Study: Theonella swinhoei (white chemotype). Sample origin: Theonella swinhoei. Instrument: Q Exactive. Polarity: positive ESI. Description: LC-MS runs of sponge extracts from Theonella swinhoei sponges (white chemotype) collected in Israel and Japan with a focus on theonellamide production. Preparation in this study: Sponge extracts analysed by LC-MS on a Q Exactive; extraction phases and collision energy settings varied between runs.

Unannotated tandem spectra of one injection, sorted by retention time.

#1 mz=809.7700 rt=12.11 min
data = {120.0810: 0.197, 165.0695: 0.122, 166.0781: 0.422, 181.1012: 0.525, 184.1120: 0.052, 191.0850: 0.061, 194.0731: 0.188, 201.0993: 0.050, 209.0965: 1.000, 210.0997: 0.115, 219.0926: 0.070, 226.1226: 0.094, 273.1646: 0.046, 738.5651: 0.057}

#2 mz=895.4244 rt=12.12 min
data = {66.8893: 0.048, 70.0662: 0.210, 92.1049: 0.140, 201.0987: 1.000, 202.1031: 0.064, 730.2955: 0.076}

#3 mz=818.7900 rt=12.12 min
data = {120.0810: 0.254, 161.8375: 0.041, 165.0695: 0.214, 166.0785: 0.422, 181.1015: 0.600, 182.1045: 0.054, 184.1125: 0.060, 191.0854: 0.056, 194.0731: 0.079, 202.0814: 0.044, 209.0960: 1.000, 210.1002: 0.177, 214.0052: 0.042, 219.0922: 0.062, 226.1228: 0.095, 447.1718: 0.048, 627.2461: 0.055, 808.2651: 0.064}

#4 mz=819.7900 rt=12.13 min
data = {120.0810: 0.203, 165.0695: 0.107, 166.0782: 0.345, 181.1014: 0.645, 182.1053: 0.046, 191.0859: 0.060, 194.0728: 0.105, 209.0963: 1.000, 210.0824: 0.037, 210.1006: 0.163, 212.0077: 0.051, 219.0929: 0.052, 226.1223: 0.173, 283.3352: 0.036, 383.1071: 0.049, 402.8038: 0.047, 472.1355: 0.049, 492.1441: 0.045}

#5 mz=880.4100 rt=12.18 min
data = {70.0661: 0.155, 92.1122: 0.183, 115.0868: 0.050, 175.1190: 0.061, 201.0985: 1.000, 277.9588: 0.032, 360.6661: 0.034, 530.1074: 0.038, 866.1043: 0.037}

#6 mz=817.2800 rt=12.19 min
data = {120.0812: 0.302, 153.0700: 0.040, 165.0699: 0.188, 166.0778: 0.432, 181.1013: 0.618, 182.1057: 0.033, 191.0852: 0.079, 194.0728: 0.193, 209.0964: 1.000, 210.1000: 0.163, 212.0065: 0.047, 214.0033: 0.043, 226.1228: 0.061, 526.8779: 0.044, 543.6738: 0.036, 646.6459: 0.045, 744.3032: 0.041, 772.3226: 0.039}

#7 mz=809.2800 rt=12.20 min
data = {120.0809: 0.086, 165.0699: 0.188, 166.0782: 0.486, 167.0835: 0.044, 181.1016: 0.654, 182.1054: 0.084, 191.0859: 0.091, 194.0729: 0.189, 209.0967: 1.000, 210.0996: 0.081, 218.0561: 0.067, 226.1224: 0.094, 236.0664: 0.073, 375.2118: 0.045, 464.1423: 0.047, 493.8046: 0.054, 611.2041: 0.046, 768.2106: 0.047}

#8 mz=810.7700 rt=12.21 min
data = {120.0810: 0.096, 142.0520: 0.035, 165.0698: 0.310, 166.0778: 0.448, 167.0824: 0.059, 179.0846: 0.033, 179.1146: 0.037, 181.1013: 0.777, 182.1050: 0.074, 191.0860: 0.082, 194.0719: 0.204, 209.0962: 1.000, 210.1000: 0.215, 212.0069: 0.054, 219.0908: 0.052, 225.9079: 0.036, 226.1225: 0.180, 366.0440: 0.046}

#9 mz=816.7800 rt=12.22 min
data = {120.0813: 0.299, 165.0701: 0.212, 166.0780: 0.481, 167.0817: 0.047, 181.1016: 0.658, 182.1051: 0.079, 191.0859: 0.149, 194.0726: 0.226, 209.0965: 1.000, 210.1000: 0.065, 212.0081: 0.058, 214.0045: 0.042, 219.0917: 0.036, 226.1226: 0.073, 247.0912: 0.062, 333.8449: 0.039, 556.1302: 0.047, 743.4769: 0.047}

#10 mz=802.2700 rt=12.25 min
data = {120.0811: 0.250, 153.0704: 0.030, 165.0699: 0.252, 166.0781: 0.421, 170.8858: 0.033, 181.1013: 0.693, 182.1054: 0.074, 184.1115: 0.038, 191.0854: 0.068, 194.0731: 0.191, 209.0961: 1.000, 210.1002: 0.173, 212.0068: 0.058, 226.1233: 0.168, 267.8371: 0.040, 416.7016: 0.043, 452.9144: 0.046, 725.3776: 0.058}

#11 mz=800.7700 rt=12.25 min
data = {120.0809: 0.272, 165.0696: 0.248, 166.0778: 0.478, 181.1011: 0.743, 182.1054: 0.047, 183.1509: 0.044, 184.1122: 0.072, 191.0854: 0.065, 194.0739: 0.195, 195.0743: 0.044, 209.0965: 1.000, 210.0997: 0.092, 214.0056: 0.085, 219.0919: 0.058, 226.1236: 0.124, 247.0929: 0.065, 346.3914: 0.050, 544.0469: 0.056}

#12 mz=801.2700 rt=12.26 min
data = {120.0810: 0.315, 165.0697: 0.258, 166.0780: 0.453, 167.0820: 0.045, 181.1012: 0.752, 184.1127: 0.060, 191.0860: 0.072, 194.0728: 0.136, 209.0961: 1.000, 210.0995: 0.079, 212.0076: 0.056, 226.1226: 0.103, 304.1263: 0.065, 456.3962: 0.060, 463.1555: 0.065, 515.5123: 0.069, 755.0582: 0.064}

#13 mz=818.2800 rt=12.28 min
data = {120.0811: 0.277, 153.0701: 0.037, 165.0700: 0.242, 166.0779: 0.401, 167.0822: 0.070, 181.1014: 0.675, 182.1048: 0.054, 184.1123: 0.037, 191.0857: 0.051, 194.0731: 0.181, 207.1139: 0.045, 209.0963: 1.000, 210.0999: 0.130, 214.0049: 0.064, 219.0923: 0.070, 247.0921: 0.062, 482.9441: 0.038, 714.1241: 0.042}

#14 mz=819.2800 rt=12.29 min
data = {120.0809: 0.352, 132.0091: 0.031, 165.0702: 0.306, 166.0778: 0.605, 167.0820: 0.094, 181.1011: 0.879, 182.1048: 0.084, 191.0847: 0.093, 194.0726: 0.220, 209.0963: 1.000, 210.0997: 0.263, 214.0064: 0.077, 219.0909: 0.075, 226.1236: 0.056}

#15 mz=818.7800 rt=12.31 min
data = {120.0810: 0.344, 165.0694: 0.088, 166.0778: 0.478, 167.0821: 0.054, 173.9390: 0.044, 181.1012: 0.692, 182.1036: 0.068, 186.9899: 0.049, 194.0727: 0.280, 209.0962: 1.000, 210.0993: 0.116, 219.0911: 0.075, 282.9517: 0.052, 363.0581: 0.075, 499.2100: 0.065, 544.7567: 0.068, 565.0853: 0.098}

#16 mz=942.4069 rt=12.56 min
data = {159.0923: 0.084, 188.0696: 0.106, 191.1179: 0.074, 205.0971: 0.120, 219.1139: 0.091, 295.1447: 0.073, 521.2009: 0.106, 548.3409: 0.067, 570.0139: 0.078, 659.3108: 0.071, 865.4457: 0.085, 877.3862: 0.120, 910.4381: 1.000, 911.4377: 0.487, 912.4672: 0.137, 913.4807: 0.106, 924.4617: 0.113, 940.4694: 0.777}

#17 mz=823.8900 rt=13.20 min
data = {74.0247: 0.023, 86.0970: 0.047, 92.1136: 0.020, 92.9301: 0.026, 118.0570: 0.025, 120.0814: 0.098, 166.0533: 0.036, 354.3468: 0.029, 385.0367: 0.029, 532.2681: 0.028, 663.3701: 0.122, 664.3734: 0.050, 665.3833: 0.043, 690.3600: 0.508, 691.3621: 1.000, 692.3653: 0.338, 693.3635: 0.048}

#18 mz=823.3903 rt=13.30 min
data = {120.0809: 0.024, 166.0535: 0.053, 279.1392: 0.023, 662.3636: 0.077, 663.3683: 0.047, 664.3771: 0.059, 665.3846: 0.027, 690.3594: 1.000, 691.3619: 0.728, 692.3654: 0.200, 693.3666: 0.043, 715.3169: 0.021}

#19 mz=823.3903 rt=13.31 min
data = {120.0811: 0.111, 166.0534: 0.151, 205.0650: 0.025, 205.0967: 0.021, 215.1385: 0.054, 279.1384: 0.095, 318.1478: 0.022, 663.3688: 0.078, 664.3696: 0.032, 690.3596: 0.133, 691.3623: 1.000, 692.3651: 0.358, 693.3682: 0.073, 694.3588: 0.023, 715.3196: 0.094}

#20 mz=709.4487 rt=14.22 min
data = {84.0817: 0.084, 154.9207: 0.050, 299.2240: 0.066, 475.1815: 0.066, 480.5251: 0.077, 486.8875: 0.065, 513.3405: 1.000, 514.3412: 0.291, 630.1635: 0.069, 689.2773: 0.089, 709.4468: 0.113}

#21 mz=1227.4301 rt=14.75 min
data = {348.2259: 0.150, 793.2430: 0.261, 821.2382: 0.445, 920.3041: 0.338, 1015.3827: 0.275, 1031.3893: 0.156, 1033.3949: 0.476, 1034.3854: 0.281, 1041.3783: 0.473, 1042.3813: 0.435, 1043.3810: 1.000, 1044.3831: 0.637, 1128.4551: 0.275, 1129.4434: 0.433, 1130.4489: 0.360, 1146.4688: 0.144, 1147.4530: 0.426, 1148.4608: 0.365}

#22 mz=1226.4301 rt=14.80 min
data = {791.2423: 0.206, 803.2311: 0.225, 819.2419: 0.456, 821.2390: 0.361, 920.3182: 0.335, 1013.3770: 0.205, 1015.3801: 0.269, 1031.3997: 0.362, 1033.3944: 0.643, 1041.3846: 0.665, 1042.3813: 0.401, 1043.3765: 1.000, 1044.3765: 0.219, 1101.4482: 0.235, 1129.4556: 0.364, 1145.4695: 0.303, 1146.4573: 0.244, 1147.4624: 0.637}

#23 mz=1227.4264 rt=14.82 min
data = {92.1045: 0.114, 775.2394: 0.209, 793.2451: 0.213, 803.2326: 0.236, 821.2467: 0.388, 920.3019: 0.321, 1015.3759: 0.292, 1033.3973: 0.322, 1034.3872: 0.301, 1042.3776: 0.306, 1043.3795: 1.000, 1044.3820: 0.479, 1101.4495: 0.235, 1129.4459: 0.306, 1130.4495: 0.122, 1146.4633: 0.114, 1147.4645: 0.351, 1148.4598: 0.324}

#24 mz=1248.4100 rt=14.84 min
data = {508.1807: 0.033, 536.5771: 0.035, 712.5134: 0.037, 722.4945: 0.038, 1041.3794: 0.066, 1043.3829: 0.144, 1101.4607: 0.047, 1119.4545: 0.047, 1129.4727: 0.057, 1145.4663: 0.584, 1146.4658: 0.425, 1147.4663: 1.000, 1147.6603: 0.037, 1148.4642: 0.305, 1193.4133: 0.044, 1248.4233: 0.105}

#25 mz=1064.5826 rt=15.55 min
data = {120.0809: 0.362, 229.0930: 0.094, 233.1292: 0.092, 261.1243: 0.072, 262.1190: 0.253, 267.1497: 0.268, 286.2169: 0.577, 287.2199: 0.062, 297.1586: 0.067, 383.2702: 1.000, 384.2730: 0.266, 393.9936: 0.071, 411.2643: 0.348, 412.2688: 0.086, 433.2854: 0.094, 463.2621: 0.074, 962.9410: 0.071, 1003.7897: 0.069}

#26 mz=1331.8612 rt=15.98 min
data = {211.0954: 0.043, 270.8725: 0.033, 281.1719: 0.043, 337.2341: 0.033, 363.1788: 0.111, 396.9438: 0.034, 407.2050: 0.129, 463.3049: 0.064, 477.2801: 0.058, 481.2527: 0.057, 481.3147: 1.000, 482.3163: 0.312, 650.4431: 0.033, 659.4106: 0.040, 677.4232: 0.722, 678.4312: 0.288, 873.5349: 0.068, 1331.8628: 0.068}

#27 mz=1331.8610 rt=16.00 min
data = {92.1047: 0.087, 211.0940: 0.051, 217.1447: 0.031, 238.1661: 0.031, 363.1781: 0.132, 407.2046: 0.041, 481.3145: 1.000, 482.3181: 0.358, 483.3219: 0.066, 677.4246: 0.731, 678.4276: 0.516, 679.4249: 0.147, 873.5231: 0.039, 893.6748: 0.036}

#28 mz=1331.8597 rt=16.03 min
data = {211.0942: 0.065, 227.0251: 0.033, 244.7851: 0.039, 282.1742: 0.042, 363.1778: 0.137, 407.2051: 0.070, 481.3140: 1.000, 482.3176: 0.677, 483.3203: 0.235, 572.8552: 0.036, 659.4100: 0.065, 677.4233: 0.523, 678.4260: 0.839, 679.4328: 0.271}

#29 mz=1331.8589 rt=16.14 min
data = {211.0943: 0.062, 281.1725: 0.047, 363.1778: 0.114, 407.2047: 0.106, 408.2089: 0.029, 459.2710: 0.046, 463.3031: 0.060, 477.2821: 0.038, 481.3141: 1.000, 482.3168: 0.209, 659.4159: 0.053, 677.4237: 0.837, 678.4274: 0.283, 873.5428: 0.063, 874.5351: 0.049, 1061.6272: 0.035, 1135.7463: 0.036, 1331.8542: 0.081}

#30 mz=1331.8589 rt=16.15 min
data = {167.0678: 0.034, 211.0942: 0.067, 281.1715: 0.053, 363.1768: 0.101, 407.2047: 0.092, 459.2729: 0.032, 463.3014: 0.062, 477.2833: 0.056, 481.3138: 1.000, 482.3170: 0.311, 483.3206: 0.041, 659.4169: 0.046, 677.4240: 0.726, 678.4275: 0.329, 679.4285: 0.086, 873.5317: 0.073, 874.5435: 0.060, 1331.8540: 0.079}

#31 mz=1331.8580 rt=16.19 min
data = {211.0945: 0.061, 281.1725: 0.056, 363.1786: 0.109, 407.2048: 0.114, 408.2074: 0.038, 459.2714: 0.041, 463.3005: 0.057, 477.2832: 0.047, 481.3139: 1.000, 482.3173: 0.459, 483.3190: 0.088, 660.4138: 0.043, 677.4239: 0.652, 678.4275: 0.496, 679.4296: 0.107, 873.5295: 0.070, 874.5411: 0.057, 1331.8506: 0.041}

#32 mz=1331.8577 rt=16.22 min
data = {92.1136: 0.072, 167.0687: 0.050, 211.0933: 0.059, 281.1729: 0.035, 363.1777: 0.137, 364.1815: 0.095, 407.2026: 0.097, 408.2076: 0.094, 463.3022: 0.036, 481.3139: 1.000, 482.3176: 0.776, 483.3179: 0.198, 660.4128: 0.046, 677.4239: 0.532, 678.4269: 0.847, 679.4306: 0.268, 680.4288: 0.048, 874.5280: 0.039}

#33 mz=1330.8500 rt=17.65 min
data = {179.1440: 0.043, 363.1775: 0.077, 407.2010: 0.062, 463.3040: 0.084, 479.2975: 0.306, 480.3000: 0.043, 481.3143: 1.000, 482.3181: 0.162, 675.4059: 0.206, 676.4092: 0.080, 677.4243: 0.688, 678.4262: 0.156, 873.5217: 0.053}

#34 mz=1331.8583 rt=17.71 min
data = {129.0685: 0.026, 302.1719: 0.026, 363.1783: 0.058, 371.1639: 0.031, 383.6939: 0.026, 393.1876: 0.041, 407.2045: 0.035, 463.3066: 0.041, 479.3000: 0.151, 481.3136: 1.000, 482.3165: 0.262, 659.4154: 0.049, 676.4192: 0.038, 677.4221: 0.662, 678.4276: 0.288, 1331.8387: 0.052}

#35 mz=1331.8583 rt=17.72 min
data = {93.0193: 0.029, 211.0945: 0.044, 213.9017: 0.027, 235.0948: 0.031, 266.1947: 0.032, 293.0290: 0.032, 309.1140: 0.034, 393.1898: 0.039, 480.3047: 0.042, 481.3141: 1.000, 482.3190: 0.361, 483.3181: 0.062, 606.2040: 0.034, 677.4244: 0.677, 678.4250: 0.329, 1136.7649: 0.045}

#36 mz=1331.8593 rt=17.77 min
data = {312.2715: 0.030, 332.0328: 0.029, 363.1762: 0.056, 407.2046: 0.042, 423.9258: 0.034, 463.3058: 0.041, 481.3146: 1.000, 482.3188: 0.396, 483.3185: 0.073, 677.0843: 0.039, 677.4246: 0.576, 678.4265: 0.449, 679.4301: 0.058, 722.6107: 0.037}

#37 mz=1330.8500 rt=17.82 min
data = {92.1134: 0.121, 161.0805: 0.037, 211.0943: 0.136, 281.1732: 0.058, 363.1776: 0.132, 407.2029: 0.153, 463.3036: 0.046, 479.2971: 0.557, 480.2994: 0.127, 481.3139: 1.000, 482.3189: 0.296, 494.3061: 0.033, 588.1798: 0.038, 675.4059: 0.323, 676.4094: 0.150, 677.4239: 0.689, 678.4265: 0.222, 871.5154: 0.061}

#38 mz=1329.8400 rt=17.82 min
data = {167.0681: 0.048, 211.0941: 0.093, 273.8554: 0.051, 363.1768: 0.105, 407.2045: 0.108, 460.2782: 0.054, 479.2975: 0.819, 480.3011: 0.110, 481.3148: 1.000, 482.3160: 0.080, 565.2776: 0.065, 675.4070: 0.598, 676.4171: 0.085, 677.4209: 0.702, 678.4241: 0.205, 835.6744: 0.065, 853.3350: 0.061, 1050.2266: 0.059}

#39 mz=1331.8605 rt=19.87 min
data = {165.0790: 0.056, 317.8114: 0.060, 336.1692: 0.056, 352.6723: 0.062, 409.0552: 0.056, 473.3487: 0.059, 481.3141: 1.000, 482.3162: 0.083, 677.4249: 0.538, 678.4277: 0.133, 922.5032: 0.066, 1209.6100: 0.067}

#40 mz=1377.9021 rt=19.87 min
data = {181.1432: 0.065, 303.0952: 0.059, 331.6995: 0.058, 418.3509: 0.058, 495.3327: 0.451, 513.3418: 1.000, 514.3432: 0.262, 671.9763: 0.063, 691.4419: 0.217, 692.4484: 0.079, 709.4508: 0.691, 710.4503: 0.297, 769.0795: 0.063}

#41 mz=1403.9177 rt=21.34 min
data = {190.9680: 0.045, 260.3007: 0.047, 306.2014: 0.055, 495.3296: 1.000, 496.3322: 0.428, 497.3356: 0.090, 673.4644: 0.234, 674.4651: 0.069, 691.4380: 0.269, 692.4412: 0.213, 733.7937: 0.055, 1067.6725: 0.058, 1266.4816: 0.058, 1342.9553: 0.061}

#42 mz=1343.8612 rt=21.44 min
data = {167.0673: 0.062, 211.0943: 0.064, 281.1729: 0.050, 363.1767: 0.180, 407.2042: 0.165, 479.2980: 0.195, 481.3132: 0.641, 482.3164: 0.146, 495.3297: 1.000, 496.3312: 0.275, 675.4100: 0.145, 676.4136: 0.050, 677.4227: 0.523, 678.4244: 0.177, 691.4395: 0.554, 692.4435: 0.268, 693.4454: 0.049, 873.5312: 0.053}

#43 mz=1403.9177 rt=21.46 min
data = {218.8774: 0.036, 495.3295: 1.000, 496.3338: 0.250, 673.4642: 0.273, 674.4619: 0.042, 684.5192: 0.037, 691.4362: 0.273, 692.4410: 0.034, 726.6548: 0.037, 1033.2898: 0.033}

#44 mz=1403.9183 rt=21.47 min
data = {256.9198: 0.045, 407.2060: 0.040, 444.7840: 0.034, 495.3289: 1.000, 496.3323: 0.289, 673.4600: 0.265, 674.4670: 0.128, 691.4387: 0.307, 692.4444: 0.136}
